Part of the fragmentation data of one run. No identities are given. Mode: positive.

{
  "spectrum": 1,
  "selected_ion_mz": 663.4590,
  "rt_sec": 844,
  "peaks": [[251.050,3],[327.083,28],[328.088,5],[383.145,52],[384.148,11],[439.208,83],[440.211,16],[495.271,100],[496.276,22],[497.274,4],[551.332,10],[552.337,5]]
}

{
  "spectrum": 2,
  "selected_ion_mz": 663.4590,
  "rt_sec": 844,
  "peaks": [[327.082,27],[328.081,4],[383.143,49],[384.146,10],[439.207,80],[440.210,18],[495.270,100],[496.272,24],[497.275,3],[551.332,10],[552.333,3],[663.459,2]]
}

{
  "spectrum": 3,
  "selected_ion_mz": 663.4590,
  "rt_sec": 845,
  "peaks": [[121.012,2],[251.051,3],[266.158,2],[327.080,24],[328.090,3],[383.143,49],[384.148,13],[439.208,90],[440.210,15],[495.271,100],[496.273,23],[497.284,2],[551.337,6]]
}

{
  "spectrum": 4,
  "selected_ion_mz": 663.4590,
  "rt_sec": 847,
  "peaks": [[307.104,4],[327.082,32],[328.089,6],[383.144,51],[384.144,7],[439.207,77],[440.212,20],[441.209,3],[495.270,100],[496.276,31],[497.298,2],[551.334,12]]
}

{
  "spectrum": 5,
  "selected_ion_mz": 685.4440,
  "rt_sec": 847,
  "peaks": [[74.051,3],[90.977,3],[107.097,3],[119.089,3],[121.017,5],[123.015,3],[123.124,3],[129.076,6],[137.008,4],[215.150,3],[235.243,4],[287.192,4],[345.250,3],[349.274,4],[356.074,3],[361.159,3],[373.315,4],[374.310,5],[382.185,4],[403.992,3],[452.422,6],[473.308,4],[510.097,5],[537.253,5],[540.228,3],[557.837,3],[563.447,5],[571.078,4],[572.164,3],[580.536,4],[581.432,6],[591.268,4],[619.524,6],[619.560,3],[653.616,3],[685.447,100]]
}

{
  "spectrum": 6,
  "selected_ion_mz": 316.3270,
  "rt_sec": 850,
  "peaks": [[57.071,6],[70.067,46],[71.069,5],[85.105,7],[88.078,100],[92.061,6],[102.095,17],[106.088,56],[107.088,5],[120.909,7],[189.138,6],[192.132,6],[193.870,5],[198.083,5],[209.064,6],[213.112,9],[236.024,8],[254.185,7],[255.117,5],[262.129,5],[272.282,6],[272.313,5],[275.178,5],[276.169,12],[284.116,5],[298.315,29],[299.306,12],[316.323,70]]
}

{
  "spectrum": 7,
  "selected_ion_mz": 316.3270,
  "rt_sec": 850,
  "peaks": [[70.065,63],[79.056,4],[83.090,4],[88.078,100],[102.092,4],[105.074,5],[106.088,84],[107.090,4],[116.910,4],[124.975,6],[129.035,4],[133.107,4],[137.099,13],[149.025,4],[166.991,4],[174.008,6],[219.123,4],[222.093,4],[238.103,5],[252.900,4],[254.284,4],[261.121,5],[272.297,4],[298.317,21],[299.317,4],[302.142,4],[316.325,50]]
}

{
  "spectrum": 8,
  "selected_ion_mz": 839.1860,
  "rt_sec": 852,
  "peaks": [[227.193,1],[227.205,1],[242.100,1],[267.999,1],[281.053,1],[295.225,1],[463.948,1],[491.380,1],[532.243,1],[535.970,1],[623.364,1],[793.596,1],[823.994,1],[837.572,1],[839.186,100]]
}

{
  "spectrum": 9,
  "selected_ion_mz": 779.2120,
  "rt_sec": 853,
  "peaks": [[282.062,1],[283.050,1],[357.076,1],[741.332,1],[779.214,100]]
}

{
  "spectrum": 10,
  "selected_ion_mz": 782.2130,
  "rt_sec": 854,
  "peaks": [[601.672,1],[741.356,3],[742.358,1],[743.355,1],[780.217,3],[782.212,100]]
}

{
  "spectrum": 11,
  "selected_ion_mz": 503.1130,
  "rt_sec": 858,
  "peaks": [[73.048,9],[137.130,2],[147.068,51],[148.071,11],[149.047,18],[149.063,4],[151.044,2],[207.040,3],[221.087,3],[248.992,17],[249.996,2],[257.100,3],[265.024,26],[266.023,7],[267.008,8],[281.056,100],[282.057,16],[283.054,8],[299.065,3],[324.996,3],[326.969,28],[327.965,8],[328.963,5],[341.017,2]]
}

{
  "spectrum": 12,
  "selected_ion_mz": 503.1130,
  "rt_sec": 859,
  "peaks": [[73.050,11],[131.037,3],[147.068,52],[148.070,7],[149.050,15],[149.066,4],[150.050,2],[151.043,3],[200.068,2],[221.084,12],[223.077,3],[248.998,9],[250.983,4],[265.023,34],[266.025,12],[267.017,6],[281.054,100],[282.062,14],[283.057,7],[299.065,5],[300.057,3],[301.066,4],[326.955,9],[326.973,27],[327.973,14],[328.970,5],[458.432,5]]
}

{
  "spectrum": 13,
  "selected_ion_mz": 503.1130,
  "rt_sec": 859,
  "peaks": [[73.050,13],[106.070,3],[131.035,5],[147.068,62],[148.074,3],[149.053,20],[150.041,2],[184.014,4],[199.127,3],[200.075,2],[205.059,2],[221.080,3],[221.091,2],[248.990,16],[249.989,2],[250.975,8],[265.024,60],[266.025,12],[268.998,4],[281.054,100],[282.057,25],[283.021,3],[283.051,14],[284.062,4],[288.064,3],[298.853,4],[321.107,2],[324.992,6],[326.970,49],[327.969,22],[328.970,11],[341.020,6],[398.997,3],[444.155,2],[462.188,3]]
}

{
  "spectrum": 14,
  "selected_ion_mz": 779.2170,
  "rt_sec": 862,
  "peaks": [[207.036,1],[267.003,1],[281.056,1],[282.056,1],[283.049,1],[341.017,1],[342.022,1],[343.019,1],[355.076,1],[357.069,1],[779.214,100]]
}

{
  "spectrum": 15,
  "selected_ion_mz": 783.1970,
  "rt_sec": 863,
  "peaks": [[438.233,1],[709.187,1],[741.346,2],[742.355,1],[743.348,1],[781.197,5],[783.198,100]]
}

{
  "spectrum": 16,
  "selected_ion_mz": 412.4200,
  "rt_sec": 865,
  "peaks": [[95.087,2],[212.241,25],[213.244,3],[226.222,2],[227.204,10],[230.251,100],[231.256,14],[394.405,3]]
}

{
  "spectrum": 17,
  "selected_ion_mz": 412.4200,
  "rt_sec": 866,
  "peaks": [[95.088,3],[212.241,24],[213.244,3],[227.204,9],[230.251,100],[231.256,15],[394.409,2]]
}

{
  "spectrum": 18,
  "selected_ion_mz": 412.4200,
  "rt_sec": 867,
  "peaks": [[95.089,2],[212.241,23],[213.242,3],[226.218,2],[227.205,7],[230.251,100],[231.255,12]]
}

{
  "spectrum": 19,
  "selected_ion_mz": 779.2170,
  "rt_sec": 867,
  "peaks": [[73.050,1],[149.047,1],[207.040,2],[227.063,1],[267.002,2],[268.995,1],[270.006,1],[270.994,1],[281.056,1],[283.041,1],[283.062,1],[326.962,1],[341.021,1],[342.030,2],[343.009,1],[355.073,1],[357.072,1],[359.095,1],[379.355,1],[517.607,1],[561.608,1],[614.256,1],[637.811,1],[653.826,1],[685.551,1],[718.520,1],[719.544,1],[741.357,2],[777.561,1],[777.607,1],[779.213,100]]
}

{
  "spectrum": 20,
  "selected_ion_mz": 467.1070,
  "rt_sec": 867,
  "peaks": [[85.072,1],[116.074,1],[157.008,1],[160.114,1],[165.968,1],[169.992,1],[173.094,1],[184.111,1],[212.245,1],[240.234,1],[240.248,1],[244.266,1],[245.269,2],[252.854,1],[279.099,1],[298.316,1],[341.019,1],[342.102,1],[387.285,1],[403.272,1],[429.329,1],[467.105,100]]
}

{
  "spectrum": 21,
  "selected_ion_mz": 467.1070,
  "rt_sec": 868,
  "peaks": [[77.016,1],[91.061,1],[121.100,1],[123.085,1],[171.026,1],[209.087,1],[230.248,1],[231.189,1],[252.118,1],[254.299,1],[271.280,1],[275.192,2],[327.095,1],[333.079,1],[335.138,1],[356.231,1],[364.044,1],[379.329,1],[394.094,1],[427.224,1],[451.371,1],[467.109,100]]
}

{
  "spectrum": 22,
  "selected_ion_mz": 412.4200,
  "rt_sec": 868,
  "peaks": [[116.055,2],[212.241,21],[213.242,3],[227.203,7],[230.251,100],[231.254,13]]
}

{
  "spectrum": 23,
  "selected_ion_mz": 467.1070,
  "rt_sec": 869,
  "peaks": [[83.091,1],[123.119,1],[128.150,1],[146.066,1],[146.097,1],[172.113,1],[185.016,1],[185.039,1],[186.099,1],[194.145,1],[199.176,1],[237.149,1],[240.177,1],[241.234,1],[253.195,1],[284.050,1],[301.179,1],[308.186,1],[319.145,1],[369.282,1],[385.162,1],[402.232,1],[418.883,1],[422.268,1],[425.130,1],[426.414,1],[435.197,1],[458.315,1],[467.106,100]]
}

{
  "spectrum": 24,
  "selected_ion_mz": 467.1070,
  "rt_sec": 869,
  "peaks": [[95.084,1],[109.101,1],[116.057,2],[126.090,1],[138.100,2],[149.096,1],[153.099,3],[166.157,1],[171.002,1],[186.111,1],[239.224,1],[247.233,1],[256.264,1],[273.189,1],[277.095,1],[287.981,2],[300.234,1],[305.190,1],[343.385,1],[375.211,2],[380.058,1],[388.328,3],[427.226,1],[433.257,1],[467.106,100]]
}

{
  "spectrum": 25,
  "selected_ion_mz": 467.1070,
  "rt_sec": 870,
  "peaks": [[73.046,9],[83.084,2],[85.104,2],[88.080,1],[95.086,2],[132.051,2],[143.092,1],[145.080,1],[149.031,2],[157.007,1],[172.135,3],[189.012,2],[199.146,3],[200.107,1],[211.150,2],[226.053,1],[270.250,1],[270.270,2],[270.283,2],[283.762,2],[292.982,1],[297.017,1],[362.197,1],[366.301,2],[370.267,1],[373.188,2],[386.188,3],[459.090,2],[467.106,100]]
}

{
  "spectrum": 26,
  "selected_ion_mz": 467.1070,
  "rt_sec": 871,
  "peaks": [[105.071,3],[145.089,3],[145.102,3],[147.123,3],[184.124,3],[191.012,5],[199.145,3],[204.088,3],[214.131,3],[226.265,3],[241.120,3],[261.072,3],[265.122,3],[269.253,3],[270.076,4],[272.305,5],[274.222,3],[279.116,3],[288.054,3],[314.998,3],[331.149,3],[358.231,4],[385.184,3],[410.187,3],[413.123,4],[426.073,3],[467.105,100]]
}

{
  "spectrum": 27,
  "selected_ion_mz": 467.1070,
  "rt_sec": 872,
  "peaks": [[88.076,6],[97.105,5],[116.057,7],[118.067,4],[123.115,16],[149.069,12],[161.053,6],[174.134,5],[174.965,4],[189.022,5],[197.097,6],[198.036,4],[198.128,11],[205.090,7],[207.032,5],[211.894,5],[212.777,5],[256.259,5],[260.034,5],[273.139,6],[296.114,5],[367.391,5],[371.240,5],[387.288,5],[401.214,6],[412.256,5],[413.421,5],[443.236,4],[453.330,5],[467.104,100]]
}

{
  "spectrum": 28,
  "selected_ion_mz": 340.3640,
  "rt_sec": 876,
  "peaks": [[55.059,1],[57.072,2],[70.074,1],[71.050,2],[74.063,8],[75.063,2],[81.072,2],[83.088,4],[85.103,2],[86.068,4],[86.099,2],[87.045,2],[88.078,45],[89.024,1],[89.082,4],[93.069,5],[94.073,2],[95.087,5],[97.064,2],[100.080,2],[100.116,2],[102.094,22],[111.120,2],[114.095,2],[116.109,7],[123.119,3],[130.124,3],[135.122,2],[158.161,2],[172.178,2],[186.188,1],[200.203,4],[214.222,2],[252.951,1],[302.081,2],[340.363,100]]
}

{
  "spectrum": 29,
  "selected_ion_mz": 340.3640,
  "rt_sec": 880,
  "peaks": [[69.071,2],[71.092,4],[72.087,2],[74.064,7],[79.063,2],[81.071,2],[83.054,2],[83.088,3],[85.103,2],[86.066,1],[88.078,41],[91.057,1],[95.091,2],[97.103,5],[100.080,2],[102.095,29],[105.073,1],[107.087,2],[114.097,2],[116.063,1],[116.110,1],[116.117,4],[124.107,2],[128.149,1],[130.122,6],[135.119,1],[139.118,1],[142.127,2],[144.140,2],[172.961,2],[186.186,2],[254.280,1],[256.261,3],[271.276,2],[284.293,3],[340.362,100]]
}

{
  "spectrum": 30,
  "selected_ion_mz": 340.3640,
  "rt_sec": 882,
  "peaks": [[67.062,12],[69.068,11],[69.074,10],[71.084,15],[74.062,13],[81.072,23],[83.054,10],[85.064,12],[85.104,25],[86.098,10],[88.079,100],[92.063,13],[93.072,10],[97.069,11],[100.080,14],[102.094,86],[103.101,10],[108.090,20],[111.083,10],[115.095,10],[116.045,11],[116.113,14],[121.109,11],[130.133,20],[144.142,10],[158.153,37],[167.086,17],[172.067,11],[172.998,16],[191.873,11],[219.106,14],[280.293,13],[283.272,12],[284.296,12],[296.319,10],[307.131,12]]
}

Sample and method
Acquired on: Xevo G2 Q-Tof
Preparation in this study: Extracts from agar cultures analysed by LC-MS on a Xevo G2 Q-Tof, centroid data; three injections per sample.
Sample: run type: medium control; medium: LB
Project: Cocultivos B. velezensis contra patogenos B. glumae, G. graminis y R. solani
